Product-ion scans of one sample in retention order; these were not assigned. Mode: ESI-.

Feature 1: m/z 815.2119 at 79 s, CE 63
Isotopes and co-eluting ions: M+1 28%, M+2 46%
- >50%: 237.090
- <15%: 238.093 / 239.084 / 295.049 / 297.045

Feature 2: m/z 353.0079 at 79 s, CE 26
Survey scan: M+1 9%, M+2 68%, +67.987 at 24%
- >50%: 237.091
- <15%: 160.974 / 177.027 / 198.112 / 200.902 / 207.080 / 238.053 / 238.093 / 239.089 / 295.049 / 297.052 / 306.968

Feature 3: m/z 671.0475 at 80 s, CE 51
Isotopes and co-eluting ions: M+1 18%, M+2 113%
- >50%: 237.091
- <15%: 150.887 / 176.899 / 234.858 / 236.854 / 238.095 / 239.089 / 295.049 / 297.046

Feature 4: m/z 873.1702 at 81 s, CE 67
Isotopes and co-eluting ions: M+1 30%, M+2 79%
- >50%: 237.090
- <15%: 120.024 / 152.889 / 234.862 / 236.852 / 238.093 / 239.090 / 295.050 / 438.982 / 847.040

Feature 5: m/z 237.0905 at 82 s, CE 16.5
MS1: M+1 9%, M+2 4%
- >50%: 237.091
- <15%: 106.967 / 106.983 / 107.981 / 108.968 / 136.004 / 143.919 / 163.024 / 179.897 / 193.067 / 207.082

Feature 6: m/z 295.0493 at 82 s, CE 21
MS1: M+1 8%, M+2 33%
- >50%: 237.090
- <15%: 106.982 / 238.094 / 239.085

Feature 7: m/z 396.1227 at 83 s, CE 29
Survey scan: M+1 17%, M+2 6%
- >50%: 114.037 / 192.078
- 15-50%: 121.076 / 133.029 / 134.032 / 192.045 / 193.079 / 205.060 / 207.078 / 224.094 / 237.088
- <15%: 121.024 / 149.010 / 162.069 / 167.082 / 169.099 / 172.014 / 193.033 / 208.075 / 269.057 / 269.093 / 302.082

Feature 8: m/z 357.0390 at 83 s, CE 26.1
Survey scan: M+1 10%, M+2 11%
- >50%: 237.090
- 15-50%: 239.081
- <15%: 106.980 / 110.984 / 116.036 / 127.079 / 145.960 / 152.034 / 152.885 / 155.073 / 170.983 / 182.091 / 209.040 / 228.056 / 238.087 / 238.851 / 239.985 / 263.952 / 268.075 / 292.966 / 299.040 / 339.960

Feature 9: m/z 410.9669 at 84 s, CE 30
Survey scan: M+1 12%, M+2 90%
- >50%: 237.090
- <15%: 113.025 / 124.016 / 130.087 / 150.885 / 152.036 / 154.063 / 154.906 / 154.915 / 163.032 / 178.891 / 194.041 / 207.078 / 234.859 / 236.854 / 238.093 / 239.080 / 245.091 / 250.919 / 295.023 / 295.048 / 296.045

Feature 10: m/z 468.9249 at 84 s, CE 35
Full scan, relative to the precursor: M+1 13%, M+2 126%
- >50%: 237.090
- <15%: 106.974 / 123.863 / 124.984 / 150.886 / 152.877 / 176.037 / 176.886 / 176.901 / 186.124 / 211.996 / 225.028 / 234.854 / 236.857 / 237.132 / 238.093 / 238.830 / 239.063 / 239.086 / 292.793 / 295.049 / 320.960

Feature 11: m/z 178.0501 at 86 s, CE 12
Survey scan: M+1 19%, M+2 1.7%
- >50%: 122.038 / 132.024 / 134.059 / 134.995 / 164.029
- 15-50%: 106.992 / 107.047 / 108.003 / 116.044 / 159.007

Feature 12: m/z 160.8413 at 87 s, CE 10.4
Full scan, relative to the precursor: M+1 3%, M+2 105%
- >50%: 103.054 / 147.044 / 160.842
- 15-50%: 113.010 / 118.022 / 122.057

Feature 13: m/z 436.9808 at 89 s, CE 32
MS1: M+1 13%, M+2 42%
- >50%: 237.090
- <15%: 106.978 / 116.034 / 117.055 / 128.058 / 134.060 / 148.038 / 152.877 / 154.871 / 176.899 / 190.893 / 203.066 / 203.083 / 217.920 / 238.094 / 239.062 / 239.089 / 240.868 / 245.092 / 251.863 / 260.868 / 297.008

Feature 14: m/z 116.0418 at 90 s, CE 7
- >50%: 116.048

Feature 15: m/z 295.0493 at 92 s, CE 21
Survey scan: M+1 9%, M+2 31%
- >50%: 237.090
- <15%: 106.977 / 118.942 / 124.000 / 176.900 / 178.053 / 178.896 / 205.876 / 228.988 / 238.095 / 239.087 / 260.870

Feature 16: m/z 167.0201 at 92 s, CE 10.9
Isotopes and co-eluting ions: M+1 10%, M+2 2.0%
- >50%: 124.014 / 167.022
- 15-50%: 112.914 / 124.000 / 125.014 / 140.989
- <15%: 105.113 / 126.020 / 135.909

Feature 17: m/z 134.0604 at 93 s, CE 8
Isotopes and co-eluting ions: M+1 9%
- >50%: 106.996

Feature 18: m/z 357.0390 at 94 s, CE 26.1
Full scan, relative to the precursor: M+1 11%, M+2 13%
- >50%: 237.090
- 15-50%: 170.883 / 238.094 / 245.086
- <15%: 116.047 / 116.063 / 142.041 / 142.070 / 146.963 / 152.034 / 160.924 / 167.018 / 174.999 / 175.974 / 178.895 / 226.007 / 227.101 / 228.845 / 245.047 / 251.007 / 263.941 / 319.997

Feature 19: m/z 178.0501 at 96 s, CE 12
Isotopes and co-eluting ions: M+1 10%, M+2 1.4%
- >50%: 134.059
- 15-50%: 104.953 / 122.030 / 135.006 / 135.078 / 141.854 / 147.897
- <15%: 130.996

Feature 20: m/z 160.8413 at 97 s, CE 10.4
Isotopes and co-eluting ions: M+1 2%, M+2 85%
- >50%: 103.057 / 160.841
- 15-50%: 105.018 / 129.868

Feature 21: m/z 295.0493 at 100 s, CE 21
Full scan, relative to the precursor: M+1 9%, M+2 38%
- >50%: 237.090
- 15-50%: 238.091
- <15%: 106.981 / 107.977 / 111.006 / 112.907 / 132.922 / 145.061 / 148.048 / 154.995 / 163.077 / 170.881 / 176.898 / 194.060 / 196.901 / 207.073 / 226.975 / 239.037 / 239.059 / 239.087 / 240.070 / 295.049

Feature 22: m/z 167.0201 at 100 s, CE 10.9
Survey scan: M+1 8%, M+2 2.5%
- >50%: 124.015
- 15-50%: 104.996 / 112.013 / 123.992 / 125.018 / 131.969
- <15%: 109.899 / 124.959 / 126.948 / 132.855 / 135.913 / 158.021

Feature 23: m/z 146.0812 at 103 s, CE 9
- >50%: 146.077
- 15-50%: 119.018 / 144.040

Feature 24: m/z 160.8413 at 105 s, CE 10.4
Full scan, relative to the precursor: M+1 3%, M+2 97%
- >50%: 160.842
- 15-50%: 107.050 / 116.923 / 121.040
- <15%: 102.993 / 116.991 / 117.036 / 120.936 / 134.054

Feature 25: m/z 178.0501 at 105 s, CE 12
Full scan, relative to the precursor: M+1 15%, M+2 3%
- >50%: 135.063 / 136.914 / 141.868 / 164.030 / 165.021 / 178.049
- 15-50%: 116.991 / 122.034 / 134.044 / 160.839
- <15%: 135.998

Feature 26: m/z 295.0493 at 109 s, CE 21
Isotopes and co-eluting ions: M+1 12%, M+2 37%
- >50%: 237.090
- <15%: 106.026 / 106.978 / 108.986 / 111.018 / 118.927 / 119.022 / 140.997 / 145.051 / 148.844 / 176.901 / 180.041 / 180.969 / 185.991 / 193.067 / 232.973 / 238.047 / 238.092 / 239.055 / 239.085 / 239.966 / 245.832

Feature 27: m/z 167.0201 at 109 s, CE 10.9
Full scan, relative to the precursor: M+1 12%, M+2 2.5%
- >50%: 124.015 / 167.022
- 15-50%: 121.032 / 124.959 / 135.913 / 142.070
- <15%: 134.873

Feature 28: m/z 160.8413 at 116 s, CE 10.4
- >50%: 160.842
- 15-50%: 118.029
- <15%: 119.049 / 126.064 / 140.907

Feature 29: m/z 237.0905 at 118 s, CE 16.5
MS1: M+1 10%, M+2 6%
- >50%: 237.088
- <15%: 106.978 / 108.975 / 116.923 / 139.937 / 154.913 / 170.875 / 172.915 / 176.893 / 195.007 / 198.892 / 216.917 / 217.020 / 218.977

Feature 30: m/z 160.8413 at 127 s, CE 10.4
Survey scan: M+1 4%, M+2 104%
- >50%: 104.996 / 127.868
- 15-50%: 118.029 / 118.892 / 142.989

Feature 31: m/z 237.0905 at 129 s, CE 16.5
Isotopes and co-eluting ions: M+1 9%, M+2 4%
- >50%: 237.090
- <15%: 106.981 / 107.050 / 135.006 / 138.012 / 140.989 / 144.848 / 144.869 / 150.006 / 156.998 / 165.944 / 166.855 / 170.879 / 178.034 / 178.895 / 207.072 / 218.866 / 220.861 / 221.833

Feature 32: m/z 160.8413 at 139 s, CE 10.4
- >50%: 160.842
- 15-50%: 118.025

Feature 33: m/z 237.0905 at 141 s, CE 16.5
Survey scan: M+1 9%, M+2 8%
- >50%: 237.090
- <15%: 110.892 / 118.935 / 142.990 / 149.090 / 156.959 / 157.024 / 158.043 / 159.902 / 173.001 / 177.000 / 177.084 / 178.052 / 193.028 / 193.062 / 201.834 / 207.078 / 207.112 / 216.882 / 216.989 / 219.060 / 220.843

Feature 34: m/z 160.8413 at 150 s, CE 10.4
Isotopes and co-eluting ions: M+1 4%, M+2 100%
- >50%: 116.897 / 118.032
- <15%: 116.917 / 118.886

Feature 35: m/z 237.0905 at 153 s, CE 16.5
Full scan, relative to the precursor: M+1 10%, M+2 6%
- >50%: 237.089
- <15%: 106.978 / 124.008 / 137.015 / 154.917 / 157.011 / 158.911 / 159.021 / 159.082 / 160.027 / 164.825 / 167.033 / 170.877 / 170.978 / 172.988 / 176.869 / 191.845 / 191.970 / 193.043 / 195.046 / 216.994 / 218.955

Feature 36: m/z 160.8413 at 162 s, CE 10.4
- >50%: 160.843
- 15-50%: 119.042 / 120.936
- <15%: 116.923 / 117.972 / 142.977 / 144.003

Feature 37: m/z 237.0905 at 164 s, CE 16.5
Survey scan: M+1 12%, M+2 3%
- >50%: 237.090
- <15%: 106.978 / 108.961 / 110.910 / 113.070 / 123.001 / 125.025 / 132.885 / 137.096 / 157.929 / 170.874 / 170.983 / 178.857 / 180.969 / 188.991 / 190.998 / 198.843 / 200.920 / 202.901 / 207.082 / 216.979 / 219.845

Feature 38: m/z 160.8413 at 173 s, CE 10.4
- >50%: 160.840
- 15-50%: 119.064 / 125.872

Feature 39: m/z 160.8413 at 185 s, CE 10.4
- >50%: 160.842
- 15-50%: 118.030
- <15%: 118.893 / 142.993 / 143.894

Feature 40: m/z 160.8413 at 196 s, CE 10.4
- >50%: 160.843
- 15-50%: 118.923
- <15%: 118.029 / 119.870 / 140.016

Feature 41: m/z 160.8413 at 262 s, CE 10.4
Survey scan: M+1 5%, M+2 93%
- >50%: 118.028 / 160.840
- 15-50%: 147.889
- <15%: 114.999

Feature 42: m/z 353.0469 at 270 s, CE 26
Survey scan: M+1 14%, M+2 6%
- >50%: 353.046
- 15-50%: 195.044
- <15%: 116.970 / 156.995 / 167.930 / 179.049 / 180.033 / 180.058 / 181.064 / 195.138 / 196.042 / 210.996 / 240.981 / 248.060 / 257.005 / 272.054 / 273.063 / 273.091 / 287.065 / 290.069 / 314.980 / 325.054

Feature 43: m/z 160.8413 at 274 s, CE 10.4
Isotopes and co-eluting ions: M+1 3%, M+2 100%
- >50%: 160.842
- 15-50%: 116.930
- <15%: 118.014 / 119.033

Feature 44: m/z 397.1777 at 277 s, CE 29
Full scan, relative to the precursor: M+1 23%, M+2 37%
- >50%: 111.009 / 214.994 / 266.987 / 273.012
- 15-50%: 120.986 / 132.990 / 137.865 / 143.011 / 144.871 / 170.892 / 170.988 / 193.974 / 203.147 / 216.972 / 222.998 / 231.178 / 263.009 / 266.811 / 282.992 / 298.132 / 339.165 / 364.828

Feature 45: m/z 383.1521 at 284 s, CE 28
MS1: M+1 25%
- >50%: 383.154
- <15%: 116.997 / 118.889 / 127.869 / 128.898 / 146.985 / 157.987 / 179.007 / 183.144 / 195.947 / 222.974 / 238.942 / 254.945 / 264.983 / 266.987 / 267.078 / 283.003 / 286.009 / 296.988 / 307.007 / 322.994 / 355.159

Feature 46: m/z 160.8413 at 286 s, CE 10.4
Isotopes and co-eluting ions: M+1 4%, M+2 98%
- >50%: 160.843
- 15-50%: 118.029 / 142.993
- <15%: 118.067 / 119.835 / 140.993

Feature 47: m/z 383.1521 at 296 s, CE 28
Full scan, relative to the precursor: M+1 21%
- >50%: 383.153
- <15%: 112.986 / 123.984 / 148.050 / 174.887 / 186.995 / 190.986 / 193.033 / 213.016 / 237.031 / 238.930 / 252.945 / 266.118 / 274.995 / 278.982 / 297.909 / 301.176 / 306.937 / 322.983 / 342.994 / 345.020 / 348.215

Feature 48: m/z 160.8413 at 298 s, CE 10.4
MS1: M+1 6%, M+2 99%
- >50%: 160.841
- 15-50%: 118.021
- <15%: 119.015 / 125.872

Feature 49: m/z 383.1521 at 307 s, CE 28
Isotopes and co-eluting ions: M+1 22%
- >50%: 383.148
- <15%: 101.019 / 105.047 / 116.995 / 129.047 / 141.006 / 170.997 / 188.987 / 191.883 / 194.978 / 208.940 / 210.998 / 228.983 / 250.976 / 253.041 / 258.997 / 276.991 / 302.986 / 304.004 / 322.978 / 342.991 / 355.162

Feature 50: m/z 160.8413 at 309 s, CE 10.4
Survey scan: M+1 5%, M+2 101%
- >50%: 160.841
- 15-50%: 118.030

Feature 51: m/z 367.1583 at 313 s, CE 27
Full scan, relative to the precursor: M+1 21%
- >50%: 367.157
- <15%: 105.014 / 121.032 / 134.035 / 146.862 / 159.825 / 167.009 / 179.012 / 182.960 / 202.967 / 204.988 / 207.117 / 209.151 / 221.155 / 233.005 / 242.037 / 260.968 / 268.954 / 279.040 / 283.972 / 328.978 / 332.846

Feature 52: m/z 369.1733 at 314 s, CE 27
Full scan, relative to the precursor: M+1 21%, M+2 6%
- >50%: 369.173
- <15%: 101.060 / 162.802 / 167.023 / 168.136 / 178.997 / 187.972 / 216.985 / 221.084 / 223.063 / 235.185 / 261.025 / 262.998 / 264.988 / 266.975 / 268.964 / 268.988 / 269.989 / 286.945 / 308.196 / 332.953 / 345.931

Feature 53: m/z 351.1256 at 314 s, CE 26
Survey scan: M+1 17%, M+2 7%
- >50%: 271.170 / 351.124
- 15-50%: 271.121 / 272.130 / 272.174
- <15%: 112.984 / 121.989 / 136.062 / 159.047 / 160.047 / 228.993 / 230.101 / 233.123 / 239.147 / 240.987 / 242.063 / 266.985 / 269.085 / 272.086 / 273.116 / 282.977 / 310.972

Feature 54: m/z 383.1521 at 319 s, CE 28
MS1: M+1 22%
- >50%: 114.918 / 168.139 / 216.990 / 243.004 / 278.986 / 284.989
- 15-50%: 127.859 / 135.058 / 148.864 / 175.013 / 182.965 / 211.003 / 237.013 / 252.986 / 253.008 / 263.976 / 276.973 / 278.970 / 279.025 / 280.986 / 302.138 / 316.976

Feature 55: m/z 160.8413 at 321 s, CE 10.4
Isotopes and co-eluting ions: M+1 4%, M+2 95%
- >50%: 160.842
- 15-50%: 116.927 / 118.029
- <15%: 118.923

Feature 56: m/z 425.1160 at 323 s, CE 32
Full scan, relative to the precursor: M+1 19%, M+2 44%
- >50%: 367.158
- 15-50%: 368.160 / 369.169
- <15%: 103.023 / 110.021 / 155.009 / 170.989 / 185.006 / 196.986 / 205.991 / 228.988 / 234.997 / 238.991 / 240.943 / 266.987 / 282.940 / 319.926 / 323.981 / 367.071 / 369.130 / 370.120 / 370.138

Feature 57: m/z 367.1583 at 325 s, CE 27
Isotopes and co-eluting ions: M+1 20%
- >50%: 367.158
- <15%: 115.029 / 127.990 / 168.140 / 178.025 / 190.999 / 218.129 / 250.147 / 278.982 / 288.992 / 312.976 / 328.987

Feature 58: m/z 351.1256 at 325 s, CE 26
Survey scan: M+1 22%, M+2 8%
- >50%: 271.168 / 351.127
- 15-50%: 272.173
- <15%: 101.020 / 108.978 / 132.987 / 158.919 / 178.982 / 197.002 / 203.002 / 206.983 / 216.976 / 221.122 / 244.943 / 249.146 / 249.999 / 264.993 / 266.979 / 272.129 / 273.173 / 287.000 / 314.988

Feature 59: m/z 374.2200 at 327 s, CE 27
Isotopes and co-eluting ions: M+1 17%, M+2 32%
- >50%: 154.989 / 155.016 / 191.107 / 204.980 / 215.010 / 228.988 / 288.988 / 290.986 / 294.982 / 296.996 / 334.987
- 15-50%: 125.993 / 182.983 / 202.954 / 232.973 / 235.061 / 259.979 / 273.175 / 278.863 / 297.106 / 314.989 / 326.985

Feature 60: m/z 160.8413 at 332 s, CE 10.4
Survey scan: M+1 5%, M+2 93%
- >50%: 160.839
- 15-50%: 114.994

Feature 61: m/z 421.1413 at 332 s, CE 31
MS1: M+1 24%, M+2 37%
- >50%: 367.158
- <15%: 112.977 / 120.042 / 128.994 / 142.989 / 178.951 / 180.981 / 182.010 / 190.984 / 228.993 / 238.995 / 239.016 / 240.905 / 266.948 / 268.983 / 272.995 / 278.981 / 290.978 / 292.982 / 315.010 / 316.960 / 318.979

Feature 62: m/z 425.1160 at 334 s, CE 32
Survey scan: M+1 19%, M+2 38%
- >50%: 367.157
- 15-50%: 368.161
- <15%: 117.006 / 141.076 / 184.949 / 214.979 / 226.009 / 230.012 / 233.037 / 254.984 / 261.148 / 267.967 / 282.980 / 340.982 / 346.975 / 352.132 / 360.954 / 368.101 / 369.169 / 370.153 / 370.175 / 371.180

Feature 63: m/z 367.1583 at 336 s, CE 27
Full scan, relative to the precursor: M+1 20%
- >50%: 367.158
- <15%: 100.954 / 164.195 / 165.859 / 293.103 / 307.175 / 328.945 / 354.051

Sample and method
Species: Homo sapiens
MS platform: Agilent 6550 QTOF
Preparation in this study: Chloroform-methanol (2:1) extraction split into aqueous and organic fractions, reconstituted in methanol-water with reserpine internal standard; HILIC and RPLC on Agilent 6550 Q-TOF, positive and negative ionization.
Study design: Case-control metabolomics of follicular fluid from women undergoing IVF, comparing women with unexplained infertility to controls whose male partners had abnormal semen parameters. Samples were analysed by HILIC and reversed-phase LC-MS/MS in positive and negative modes.
Clinical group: unexplained infertility
Material: follicular fluid
Method: RPLC negative mode
Sample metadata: sample source: Follicular fluid
Dataset: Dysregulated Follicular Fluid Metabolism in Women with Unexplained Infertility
